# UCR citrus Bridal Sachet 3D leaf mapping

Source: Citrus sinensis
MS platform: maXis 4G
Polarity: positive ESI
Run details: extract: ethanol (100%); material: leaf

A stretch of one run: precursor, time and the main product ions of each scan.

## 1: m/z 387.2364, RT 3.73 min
387.2366 (100), 252.1400 (2), 269.1334 (2), 207.0691 (1), 121.0999 (1), 175.1320 (1), 335.1200 (1), 147.0397 (1), 158.9936 (1), 117.0842 (1), 225.0426 (1), 293.1043 (1), 339.0356 (1), 367.2464 (1), 177.0522 (1), 279.9611 (1), 385.2717 (1), 315.1438 (1)

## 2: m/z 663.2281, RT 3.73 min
149.0936 (100), 121.0968 (45), 247.0558 (22), 346.0699 (19), 93.0668 (19), 361.1000 (17), 107.0839 (15), 167.1417 (13), 660.2711 (13), 150.0984 (13), 179.0379 (13), 661.4384 (13), 311.1509 (12), 415.1499 (12), 353.1043 (12), 275.0445 (11), 210.1166 (11), 279.1567 (11)

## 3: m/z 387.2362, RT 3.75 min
387.2351 (100), 269.1396 (6), 368.2731 (2), 344.1212 (2), 207.0648 (2), 221.0131 (2), 288.9769 (2), 225.1021 (2), 385.6642 (2), 129.0495 (2), 286.0796 (1), 358.1266 (1), 385.2108 (1), 177.0552 (1), 249.0423 (1), 271.1460 (1), 304.0828 (1), 212.0389 (1)

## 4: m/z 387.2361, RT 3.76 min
387.2369 (100), 269.1324 (2), 368.0803 (2), 385.2908 (2), 293.2061 (2), 374.0907 (2), 151.0615 (1), 377.1158 (1), 119.0852 (1), 215.1310 (1), 252.1282 (1), 177.1092 (1), 268.1216 (1), 157.0795 (1), 236.8523 (1), 346.0809 (1), 156.1043 (1), 342.1118 (1)

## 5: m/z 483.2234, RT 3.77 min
483.2227 (100), 318.1062 (5), 465.2486 (4), 127.0382 (4), 145.1026 (4), 219.1716 (4), 233.1366 (4), 250.9198 (4), 173.1401 (4), 348.9433 (4), 162.1411 (4), 322.1810 (4), 471.7151 (4), 110.0679 (3), 227.0357 (3), 293.1182 (3), 136.0646 (3), 293.1487 (3)

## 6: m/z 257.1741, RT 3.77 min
257.1740 (100), 186.0602 (15), 225.0886 (11), 184.0815 (9), 99.9837 (7), 163.1124 (7), 184.9552 (6), 234.0317 (6), 255.1409 (5)

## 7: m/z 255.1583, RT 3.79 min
255.1577 (100), 105.0683 (13), 164.0779 (13), 239.1625 (10), 251.1302 (8), 218.9734 (6), 228.1368 (6)

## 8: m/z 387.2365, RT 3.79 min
387.2357 (100), 385.2312 (12), 210.0606 (9), 281.0492 (9), 368.2897 (8), 202.0963 (8), 197.0075 (8), 368.0766 (8), 181.0674 (7), 275.0462 (7), 331.0904 (7), 177.0587 (6), 215.0241 (6), 149.0505 (6), 267.0923 (6), 312.1257 (5), 371.8120 (5), 184.0238 (5)

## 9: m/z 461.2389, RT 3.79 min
281.1756 (100), 281.1314 (11), 109.0262 (10), 392.1590 (9), 459.2523 (9), 271.1926 (9), 171.1131 (8), 154.0251 (8), 81.0278 (7), 102.0494 (7), 331.1493 (7), 211.0502 (7), 91.0490 (7), 271.0212 (7), 289.0895 (7), 349.0976 (7), 167.1017 (7), 239.1479 (7)

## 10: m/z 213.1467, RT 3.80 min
213.1456 (100), 195.1200 (13), 177.1123 (9), 188.9728 (8), 177.1554 (7), 166.0724 (7), 179.1153 (7), 183.0811 (7), 123.0763 (6), 184.1749 (6), 191.9262 (6), 141.0913 (4)

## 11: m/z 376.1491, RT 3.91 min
376.1482 (100), 130.0621 (14), 374.1591 (6), 261.0312 (5), 170.0590 (4), 228.0830 (4), 312.1225 (4), 193.0658 (4), 339.1370 (3), 362.1505 (3), 87.0946 (3), 174.0512 (3), 317.1541 (3), 178.0911 (3), 144.0746 (2), 317.0915 (2), 203.1113 (2), 349.1300 (2)

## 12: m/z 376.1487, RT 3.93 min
376.1479 (100), 130.0652 (18), 234.0605 (6), 260.1046 (6), 239.0813 (4), 268.1015 (4), 170.0625 (4), 334.0781 (4), 355.1266 (4), 359.0400 (4), 173.0398 (3), 323.1124 (3), 345.0988 (3), 354.0980 (3), 368.1691 (3), 240.0591 (3), 243.0639 (3), 331.0781 (3)

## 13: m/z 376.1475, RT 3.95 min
376.1494 (100), 130.0671 (12), 131.0578 (9), 331.0956 (9), 170.0529 (7), 179.0918 (7), 322.1084 (7), 263.1799 (7), 273.1129 (6), 301.0864 (6), 367.6537 (6), 263.1289 (6), 312.1224 (6), 204.0661 (6), 220.0188 (6), 97.0636 (5), 225.0257 (5), 231.0336 (5)

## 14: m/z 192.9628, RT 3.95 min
192.9626 (100), 174.9486 (25), 173.9531 (17), 85.0214 (14), 175.9655 (12), 81.0292 (12), 172.9401 (9)

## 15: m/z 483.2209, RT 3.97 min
483.2206 (100), 358.1450 (9), 165.0916 (8), 215.1810 (8), 398.1284 (8), 121.0841 (8), 325.1301 (8), 177.1130 (7), 373.1389 (7), 170.0426 (7), 310.1273 (7), 145.1008 (6), 171.1039 (6), 235.1413 (6), 283.0963 (6), 338.9742 (6), 387.1439 (6), 311.1263 (6)

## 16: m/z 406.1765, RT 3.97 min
165.0915 (100), 137.0966 (24), 109.0265 (23), 381.1910 (20), 397.1641 (19), 404.2506 (17), 251.1513 (15), 145.0511 (14), 279.1238 (14), 374.1747 (14), 197.1213 (14), 221.1121 (14), 245.1923 (14), 276.9757 (14), 135.1096 (13), 212.0002 (13), 110.9729 (13), 273.1419 (13)

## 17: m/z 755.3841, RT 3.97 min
165.0892 (100), 489.3214 (45), 346.0692 (37), 345.0651 (25), 166.0952 (22), 508.3381 (22), 490.3289 (18), 507.3356 (14), 347.0822 (11), 332.0565 (10), 443.1233 (10), 137.0926 (9), 753.3455 (9), 149.1304 (8), 337.2423 (8), 112.0787 (7), 159.9865 (7), 318.0768 (7)

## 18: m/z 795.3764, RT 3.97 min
795.3740 (100), 733.3702 (28), 485.3306 (27), 749.3683 (23), 418.1272 (21), 734.3704 (20), 777.3695 (20), 282.2705 (18), 234.9725 (18), 245.0646 (17), 463.2239 (16), 490.3252 (16), 792.3628 (16), 736.3417 (15), 151.1431 (15), 260.1016 (15), 284.1232 (15), 751.3849 (15)

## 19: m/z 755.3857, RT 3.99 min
165.0901 (100), 346.0652 (61), 490.3236 (30), 444.1439 (27), 489.3247 (26), 507.3364 (23), 443.1319 (22), 166.0919 (20), 508.3389 (18), 347.0675 (15), 445.1390 (14), 165.0627 (13), 345.0556 (13), 391.1122 (12), 129.0585 (11), 337.2460 (11), 398.1639 (11), 491.3416 (11)

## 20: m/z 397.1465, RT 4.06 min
397.1462 (100), 325.1302 (18), 182.0938 (9), 353.1436 (8), 147.1123 (7), 344.9834 (7), 351.1390 (7), 342.1220 (6), 84.0775 (6), 302.0511 (6), 110.1033 (5), 159.0749 (5), 197.1503 (5), 131.0832 (5), 147.0013 (5), 209.0264 (5), 335.1964 (5), 115.0674 (5)

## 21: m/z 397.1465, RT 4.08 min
397.1478 (100), 325.1331 (23), 376.0961 (8), 232.9538 (7), 320.2460 (6), 389.1425 (6), 142.0753 (6), 380.2340 (6), 395.3972 (6), 128.0610 (5), 142.9956 (5), 388.1863 (5), 125.0589 (5), 196.8779 (5), 275.0699 (5), 310.1734 (5), 377.2344 (5), 321.0496 (5)

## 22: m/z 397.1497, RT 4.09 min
397.1459 (100), 325.1268 (14), 127.0304 (10), 231.0180 (9), 254.1234 (8), 316.1437 (8), 177.0070 (7), 329.1583 (7), 119.0797 (7), 207.0602 (7), 386.1949 (7), 97.0288 (7), 175.1215 (7), 187.1439 (7), 156.0359 (6), 267.0221 (6), 374.9980 (6), 236.1927 (5)

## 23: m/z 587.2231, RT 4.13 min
159.1154 (100), 201.1265 (30), 389.1674 (27), 117.0630 (25), 177.1227 (25), 371.1468 (21), 178.1325 (16), 133.0947 (15), 177.0499 (14), 160.1194 (12), 407.1679 (12), 367.1790 (10), 249.1299 (10), 143.0894 (10), 372.1569 (10), 351.1989 (9), 81.0304 (9), 118.0740 (9)

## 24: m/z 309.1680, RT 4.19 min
309.1683 (100), 230.1000 (15), 234.1041 (15), 201.1854 (13), 275.2025 (13), 197.0400 (12), 307.2091 (12), 115.0708 (10), 145.0276 (10), 187.1500 (10), 307.1833 (9), 101.0545 (8), 149.1380 (8), 190.0109 (8), 241.1178 (8), 289.1411 (8), 229.1984 (6), 271.1801 (5)

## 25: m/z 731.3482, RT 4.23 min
731.3449 (100), 350.2410 (13), 571.2903 (9), 351.2465 (7), 230.1643 (7), 639.6357 (7), 728.4277 (7), 711.3497 (6), 177.0542 (6), 203.0174 (6), 614.4998 (6), 633.2614 (6), 639.3026 (6), 119.0794 (6), 131.0410 (6), 185.0918 (6), 275.1407 (6), 175.1309 (6)

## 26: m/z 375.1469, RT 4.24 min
375.1467 (100), 211.0598 (96), 373.2269 (40), 196.0362 (31), 325.1231 (20), 191.0682 (19), 254.2613 (13), 169.9990 (11), 293.1355 (11), 321.1786 (10), 314.1919 (10), 178.0088 (9), 303.1535 (9), 153.0166 (8), 189.0063 (8), 192.0733 (8), 280.0703 (8), 286.1809 (8)

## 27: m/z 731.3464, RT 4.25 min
731.3455 (100), 569.2898 (27), 270.1776 (21), 221.0794 (20), 207.0602 (17), 368.0333 (14), 729.4021 (13), 277.2177 (11), 162.0548 (11), 698.2966 (11), 307.0504 (10), 452.2972 (10), 576.2212 (10), 434.8340 (10), 567.2889 (10), 151.1084 (10), 275.1968 (10), 428.2897 (9)

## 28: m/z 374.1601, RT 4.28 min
325.1221 (100), 318.1183 (41), 374.1606 (41), 244.1000 (30), 311.0694 (25), 237.0839 (19), 156.0363 (19), 293.1399 (17), 326.1250 (17), 333.1325 (15), 149.0071 (15), 181.0831 (12), 252.0970 (12), 208.0807 (11), 217.0808 (11), 134.0201 (10), 249.0956 (10), 189.0017 (10)

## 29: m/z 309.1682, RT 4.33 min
309.1703 (100), 175.1310 (13), 262.0232 (8), 223.0453 (8), 238.0720 (8), 237.0317 (8), 231.1752 (7), 161.1321 (7), 222.0967 (6), 307.1348 (6), 102.0527 (6), 95.0793 (6), 101.0572 (6), 291.2048 (5), 215.0540 (5), 270.9371 (5), 307.1852 (5), 97.0196 (5)

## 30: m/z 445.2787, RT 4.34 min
445.2795 (100), 443.2617 (7), 426.3172 (6), 373.1291 (6), 401.3113 (4), 422.1406 (4), 117.0965 (3), 389.0505 (3), 342.0946 (3), 182.9951 (3), 355.1444 (3), 235.0501 (3), 443.3210 (3), 123.1140 (3), 386.6710 (3), 422.4106 (3), 175.1369 (3), 147.0833 (3)
